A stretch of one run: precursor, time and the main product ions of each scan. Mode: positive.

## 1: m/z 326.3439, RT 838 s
dominant: 282.275,243.881,158.965,166.158,132.984,313.130,270.945,304.020,219.094,256.252,261.130,269.120,286.308,314.160,270.272,287.198. major: 298.181,296.338.

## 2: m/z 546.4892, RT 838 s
dominant: 543.434,503.406,472.335,508.533,544.381,172.112,544.499,95.081,150.126,278.184,505.326,146.103,271.978,205.186,543.020,276.149,476.357,233.146,341.124,336.363,116.051,226.955.

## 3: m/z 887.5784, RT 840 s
dominant: 822.628,885.707. major: 823.625,150.126,226.946,659.346. minor: 399.373,687.384,172.115,844.607,359.033,660.359,652.432,725.505,284.807,725.516,603.273,273.108,355.062,488.275,824.643,217.098.

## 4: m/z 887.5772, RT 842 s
dominant: 822.624. major: 823.636,150.124,885.734,885.502. minor: 631.320,829.829,883.729,885.677,495.305,218.102,601.285,629.498,345.086,603.282,747.951,825.724,266.950,660.371,825.770,687.378,441.242.

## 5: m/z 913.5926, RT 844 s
dominant: 631.321,911.706,909.691,632.332,335.213,910.462. major: 347.098,774.534,652.580,657.505,227.954,741.575,660.371,787.657,557.434,752.536,240.190,795.620,189.107,797.783,135.001,405.125.

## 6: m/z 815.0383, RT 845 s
dominant: 150.125,184.067. major: 775.547,492.542,217.103,151.126. minor: 675.587,812.580,218.917,373.179,136.111,226.953,518.559,674.592,339.014,241.154,135.100,374.210,615.402,673.280,812.716,230.126.

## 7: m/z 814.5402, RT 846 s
dominant: 150.126. major: 217.103,674.600,554.452,184.072,492.549,811.576,812.588. minor: 270.973,811.686,595.405,641.347,676.582,339.186,675.582,402.374,812.685,151.125,264.261,458.318,680.898,811.977.

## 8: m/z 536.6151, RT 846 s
dominant: 534.495,534.466,497.372,226.948,494.520,282.264,268.291,533.342. major: 151.125,147.100,493.449,512.360,284.293,217.107,476.278,517.386,493.566,518.269,410.377,499.309,534.548,112.020.

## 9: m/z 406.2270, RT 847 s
dominant: 167.993. minor: 168.993,362.905,135.003,166.984,169.984,186.041,386.232,200.949,336.976,270.976,179.989,184.068,243.123,109.099,159.113,215.173,364.891,225.076. trace: 387.151,364.955,238.168.

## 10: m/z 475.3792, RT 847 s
dominant: 473.388,473.331,270.972. major: 408.919,310.309,282.282,472.492,199.128,271.965,173.078,217.099,284.902,135.001,405.073,409.330,446.374,216.917,270.127,340.951,331.272,435.255,459.312.

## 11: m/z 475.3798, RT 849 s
dominant: 472.374,200.956,473.368. major: 270.972,473.098,432.342,135.000,252.870,390.235,471.090,320.862,172.110,288.021,119.081,109.103,467.950,216.185,433.000,431.316,261.133,433.281,433.339.

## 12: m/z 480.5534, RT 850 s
dominant: 310.303,478.427. major: 208.097,257.286,153.090,283.314,172.112,477.481,478.312,285.130,313.253,242.270,439.138,477.329,218.105,443.330,294.931,466.328,270.270,287.315,311.309,478.225.

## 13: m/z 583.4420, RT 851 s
dominant: 150.123. major: 541.430,580.568,529.376,581.435,527.589,580.414,311.308,282.276,581.572,539.409. minor: 379.909,270.116,545.457,372.221,544.415,254.283,539.459,581.479,282.310,241.206,172.108.

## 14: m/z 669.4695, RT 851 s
dominant: 150.126. major: 666.597,311.297,667.623,667.571,665.571,568.425. minor: 629.547,166.149,227.948,667.512,166.129,399.373,371.320,391.237,136.109,627.441,625.515,649.633,151.127,184.173,379.331.

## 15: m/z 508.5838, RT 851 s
dominant: 506.434,505.430,256.258,469.351,284.291. major: 492.551,282.316,254.285,255.282,270.304,505.584,270.145,468.337,152.150,489.462,202.125,135.000,258.270,286.306,257.262,228.223,354.221.

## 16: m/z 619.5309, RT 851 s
dominant: 616.557,150.128,617.564,619.522,617.447,540.005. major: 616.478,135.102,581.473,331.952,172.111,475.981. minor: 393.964,579.309,173.081,343.225,204.973,162.962,577.442,434.967,188.007,351.223.

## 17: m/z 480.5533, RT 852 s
dominant: 172.113,217.101. major: 439.161,478.350,206.096,242.247,258.225,256.262,478.441,218.919,356.393,477.376,464.483,478.403,153.091,451.470,477.342,196.124,150.097,311.295,150.126,254.282.

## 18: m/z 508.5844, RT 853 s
dominant: 508.578. minor: 467.329,284.297,506.472,506.363. trace: 256.301,506.466,189.023,270.321,240.240,506.571,492.558,282.319,95.085,369.232,469.389,371.276,111.116,254.279,204.096,480.504,505.387.

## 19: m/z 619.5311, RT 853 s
dominant: 619.527,150.127,617.570,617.469,616.569. major: 540.001,558.016,151.129,577.433,413.964,457.982. minor: 617.430,475.994,393.967,120.079,454.350,150.062,136.106,167.994,416.957,566.260,351.943.

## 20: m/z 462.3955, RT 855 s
dominant: 462.391. major: 167.994. minor: 240.232,460.388,226.953,241.233,168.059,172.115,310.987,347.136,256.918,446.363,213.149,239.131,212.200,265.279,151.134,168.999,419.313,212.250,124.026,363.179.

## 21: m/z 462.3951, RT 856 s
dominant: 462.392. minor: 226.951,167.995,240.230,150.125,242.285,169.991,228.234,401.378,158.961,184.170,217.102,324.871,148.108,460.386,212.198,255.135,459.345,241.234,460.308,460.441,459.472.

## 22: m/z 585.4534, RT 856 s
dominant: 150.127,583.432. major: 585.452,541.439,583.468,582.601,205.116,107.976,583.486. minor: 542.424,541.393,243.937,421.341,176.062,310.307,583.503,516.480,135.004,548.425,276.166,299.172,450.312.

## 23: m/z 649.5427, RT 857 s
dominant: 649.536. major: 150.128. minor: 264.268,646.629,647.470,173.080,247.237,361.233,607.316,323.254,632.634,646.447,136.114,151.133,628.605,647.630,321.237,309.287,628.417,582.284,578.970,265.265.

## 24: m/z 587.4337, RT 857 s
dominant: 587.430. major: 585.453,150.130. minor: 584.504,158.966,203.181,173.071,219.218,151.131,224.152,584.458,163.109,584.606,585.530,423.390,469.388,200.039,320.140,531.351,206.079,551.342,317.322.

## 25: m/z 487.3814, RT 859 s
dominant: 487.377. major: 216.922. minor: 150.126,484.382,485.383,484.502,119.083,284.957,484.430,209.139,355.034,213.071,261.156,448.364,184.119,200.177,429.399,181.083,444.357,172.116,352.904,445.339.

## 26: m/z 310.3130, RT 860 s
dominant: 310.310. minor: 175.034,308.354,158.964,271.153,134.999. trace: 294.093,295.145,308.305,285.014,305.700.

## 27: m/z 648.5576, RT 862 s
dominant: 150.129,648.551. major: 339.251,645.618,646.551,645.444,282.276. minor: 646.486,264.267,151.134,632.634,605.481,359.214,309.270,310.319,361.232,633.628,646.625,284.265,378.893,610.280,164.913.

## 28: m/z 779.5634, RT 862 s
dominant: 150.127,779.560. major: 217.105. minor: 736.613,523.327,505.822,497.317,609.380,136.110,165.131,777.653,645.531,734.576,218.107,449.275,630.448,163.078,135.101,499.309,734.657,479.336,611.411.

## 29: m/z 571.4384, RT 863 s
dominant: 571.433. major: 150.127,569.457,568.488,471.346,472.346. minor: 167.993,175.074,569.385,486.368,531.456,270.975,569.576,529.446,505.427,151.137,528.519,302.989,136.112,243.187,172.119,377.280.

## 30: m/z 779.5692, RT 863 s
dominant: 779.562,150.128. minor: 339.282,777.552,173.081,617.519,634.904,735.613,738.606,340.282,777.681,377.284,123.104,136.111,715.010,357.217,367.369,226.950,308.197,459.311,95.083,645.555.

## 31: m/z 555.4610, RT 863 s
dominant: 555.459. major: 216.924,552.653. minor: 553.471,150.126,517.437,552.561,352.904,95.087,513.426,362.931,157.103,309.197,227.181,253.197,553.598,260.074,489.428,136.115,226.941,516.331,226.950.

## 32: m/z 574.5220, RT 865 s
dominant: 574.523. major: 150.128. minor: 572.505,572.545,135.008,428.361,572.425,471.346,531.461,506.436,437.875,508.386,233.150,572.470,105.077,281.294,137.128,151.132,261.128,491.257,109.978,394.298.

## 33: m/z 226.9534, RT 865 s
dominant: 225.137,184.103,111.116,100.114,185.101,111.078. major: 125.132,140.986,185.212,181.083,125.101,184.063,142.163,149.127,158.969,166.071,169.087,182.960,184.202,211.136,159.037,132.947.

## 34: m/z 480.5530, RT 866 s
dominant: 480.550. minor: 478.434,242.294,441.308,478.367,211.133,107.087. trace: 171.122,477.400,283.280,454.436,342.856,395.967,228.268,478.492,226.953,413.377,177.149,271.336,432.945,478.539,238.129.

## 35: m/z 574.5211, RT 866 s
dominant: 574.520,150.129. major: 572.510. minor: 537.575,571.413,557.480,531.461,298.275,199.111,570.517,192.001,509.378,305.046,136.111,135.001,277.986,289.179,205.084,437.192,311.999,535.406,572.451.

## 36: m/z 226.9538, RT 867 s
dominant: 158.962,97.102,225.202,166.163,167.149,142.160,125.136,184.211,90.971,196.109,224.167,185.206,181.118. major: 94.076,198.107,199.117,225.140,212.125,140.998,111.113,114.125.

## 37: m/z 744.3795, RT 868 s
dominant: 150.128,384.143. major: 352.171,740.699. minor: 474.935,385.149,156.138,200.954,742.518,603.518,212.107,472.897,741.711,306.276,216.920,243.074,135.105,151.134,419.061,116.055,741.664,152.139.

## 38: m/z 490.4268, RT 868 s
dominant: 490.428,216.923,488.420,270.313. major: 226.950,242.287,310.331,196.064,268.306,150.121,97.069,151.039,287.921,324.329,177.051,195.057,422.961,448.974. minor: 184.895,354.910,158.964,270.979.

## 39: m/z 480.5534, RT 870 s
dominant: 480.550. minor: 228.270,216.924,478.483,150.135. trace: 212.239,155.965,226.954,478.347,478.399,451.653,466.246,158.960,478.449,137.137,438.474,195.171,441.317,261.137,477.404,252.877,415.338.

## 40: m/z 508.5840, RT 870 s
dominant: 508.583. minor: 282.278,254.248,300.288,136.116,506.473,244.255,272.262,214.221,470.342,328.331,371.779,135.004,242.281,111.120. trace: 243.935,268.312,468.376,506.560,150.931,255.253,301.280.

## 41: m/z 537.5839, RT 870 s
dominant: 537.578. major: 284.295. minor: 534.480,336.923,136.111,535.500,270.315,404.915,285.297,200.953,267.114,438.474,264.279,148.113,450.402,498.395,240.265,535.418,205.092,366.911,495.366,493.575.

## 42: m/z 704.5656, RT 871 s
dominant: 184.075,563.544,158.964,150.130,430.917,226.953,704.568. major: 564.547,362.927,702.566,701.534,702.638,702.690,151.133. minor: 176.148,185.081,496.812,498.907,561.534,108.083,243.937,265.252.

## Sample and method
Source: Streptococcus parasanguinis
Instrument: maXis
Material: biofilm extract
Study: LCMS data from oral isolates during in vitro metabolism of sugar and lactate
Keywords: oral bacteria
